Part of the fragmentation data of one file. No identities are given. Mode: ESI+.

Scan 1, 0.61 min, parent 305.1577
305.1575 999
287.1283 13

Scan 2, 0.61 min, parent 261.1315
261.1313 999

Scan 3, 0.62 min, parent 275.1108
275.1104 999
171.0633 25

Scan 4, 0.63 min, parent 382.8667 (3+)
284.8891 999
164.9303 646
266.8784 430
262.9075 166
142.9483 78
364.8549 57
244.8975 57

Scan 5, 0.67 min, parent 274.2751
274.2741 999
197.9199 7
269.7719 6

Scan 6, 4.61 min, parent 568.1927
355.0700 999
299.0621 663
237.0797 560
223.0632 241
371.1017 205
281.0516 151
359.0288 141
73.0469 118
415.0371 74
285.0096 71
91.0577 46
149.0446 44

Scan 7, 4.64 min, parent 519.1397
299.0620 999
415.0349 266
149.0453 255
167.0556 246
281.0511 210
344.9768 177
73.0470 86
359.0284 75
326.9665 59
445.2935 47
402.8098 47
130.0436 43
201.0311 40

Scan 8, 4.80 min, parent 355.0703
103.0755 999
355.0712 456
274.9003 382
256.8901 374
73.0470 322
285.0099 297
104.0788 207
59.0498 50
186.8358 47
304.1474 47
91.0578 45
312.9991 41

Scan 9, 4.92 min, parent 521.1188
299.0617 999
223.0637 986
281.0516 233
225.0433 190
415.0366 53
102.1281 46

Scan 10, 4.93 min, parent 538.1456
223.0639 999
299.0620 874
281.0506 195
225.0427 168
503.1071 60
415.0367 55
297.0865 43

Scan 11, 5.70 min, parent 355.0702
103.0754 999
256.8896 502
355.0704 502
274.8998 410
285.0093 333
73.0470 239
104.0786 235
186.7865 68
218.7847 67
91.0575 59
65.9273 58
66.9025 54

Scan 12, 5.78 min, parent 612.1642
299.0619 999
355.0700 643
223.0635 373
281.0517 293
297.0830 278
225.0432 62

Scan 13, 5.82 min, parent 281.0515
281.0515 999
150.0271 181
151.0294 148
92.1043 80

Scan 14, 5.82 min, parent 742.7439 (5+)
546.7894 999
528.7797 528
644.7693 229
510.7714 123
2004.7424 97
2568.8379 86
453.8335 70
541.5706 65
626.7574 62
348.9923 59

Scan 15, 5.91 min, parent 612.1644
355.0704 999
299.0618 970
223.0637 507
297.0828 286
281.0507 259
371.1018 46
225.0435 42

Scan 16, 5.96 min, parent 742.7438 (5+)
546.7886 999
528.7797 438
644.7724 234
626.7574 89
510.7709 85
1544.1279 82
436.3616 57
386.3420 56
424.3239 53
343.0353 47
412.9272 43

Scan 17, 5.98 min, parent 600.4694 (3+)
404.8473 999
415.2533 455
386.8359 429
133.0856 357
177.1121 128
600.4746 107
1696.3547 83
1572.2482 82
464.1714 68
538.1657 63
525.3601 61
543.1071 55
442.1756 55
137.1147 43
157.3084 41

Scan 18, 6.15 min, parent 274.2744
274.2742 999
54.0133 7

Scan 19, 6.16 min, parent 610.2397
299.0615 999
415.0378 286
355.0690 276
149.0450 198
281.0512 186
359.0292 94
223.0633 77
167.0553 57
545.9111 51
544.1854 51
73.0468 50
365.6969 47
277.2633 42

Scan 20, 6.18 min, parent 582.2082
237.0796 999
311.0980 75

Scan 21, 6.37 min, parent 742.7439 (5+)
546.7901 999
528.7769 408
644.7665 120
626.7534 109
3102.8684 90
1891.2577 90
1994.2012 79
416.9197 51
509.6640 50

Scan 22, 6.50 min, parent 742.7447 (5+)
546.7900 999
528.7740 500
644.7666 265
626.7512 85
608.7521 76
1687.9073 73
1361.5640 68
1514.0071 61
616.9693 57
657.3451 55
549.4542 53
424.9386 50
471.4225 49
262.0055 47
353.7747 47

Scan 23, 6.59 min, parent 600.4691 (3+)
404.8478 999
415.2554 365
386.8380 272
133.0855 209
177.1121 178
1095.4229 73
546.8817 54
484.8126 54
902.2809 52
569.1309 51
271.7439 40

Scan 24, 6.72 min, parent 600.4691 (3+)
404.8472 999
386.8365 364
415.2536 331
133.0856 204
600.4704 73
1431.8411 71
177.1124 70
1092.9850 64
984.8237 60
1106.0079 53
625.9722 53
791.1693 49
493.8195 46
323.9706 44
284.8888 44

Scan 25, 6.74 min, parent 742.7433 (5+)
546.7905 999
528.7780 509
644.7679 240
626.7592 193
2835.3169 80
1673.8556 72
1150.7778 64
510.7657 61
954.6170 59
583.9785 52
487.5799 50
323.8892 42

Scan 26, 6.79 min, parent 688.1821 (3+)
357.0690 999
355.0701 760
356.0707 453
373.0999 313
503.3083 305
371.1007 283
223.0630 166
301.0591 121
372.1010 118
299.0612 117
1891.1875 104
1381.8865 102
177.1125 91
429.0919 87
1419.0117 86
1454.3829 86
529.6339 79
224.0644 77
297.0808 74
437.3651 73
225.0619 71
284.7804 69
281.0515 64
183.4470 59
163.0919 56
184.3555 54
143.2685 54

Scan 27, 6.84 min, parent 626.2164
299.0616 999
223.0633 349
281.0510 294
355.0683 184
297.0836 172
359.0294 150
149.0449 80
429.0901 77
285.0112 73
369.1212 70
73.0472 52
225.0423 50

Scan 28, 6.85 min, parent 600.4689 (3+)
404.8472 999
415.2555 394
386.8380 277
133.0857 200
177.1123 86
737.5812 68
543.2065 60
1529.0298 58
389.3364 54
284.8879 50
502.8268 48
440.5379 47

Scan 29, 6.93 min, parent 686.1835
355.0701 999
299.0617 599
223.0642 408
429.0882 144
359.0286 122
281.0513 113
371.1016 73
297.0829 63
356.0705 62
73.0469 61
355.0295 54
285.0092 53
225.0435 40

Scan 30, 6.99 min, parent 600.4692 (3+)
404.8478 999
415.2540 433
386.8372 321
133.0857 165
600.4758 74
177.1119 61
1427.0072 55
284.8891 52
1299.3450 51
1131.1572 50

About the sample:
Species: Homo sapiens
Acquired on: Thermo Q Exactive Orbitrap
Extract: butanol-methanol (1:1)
Method: positive polarity, reversed-phase C18
Material: LNCaP AI cells
This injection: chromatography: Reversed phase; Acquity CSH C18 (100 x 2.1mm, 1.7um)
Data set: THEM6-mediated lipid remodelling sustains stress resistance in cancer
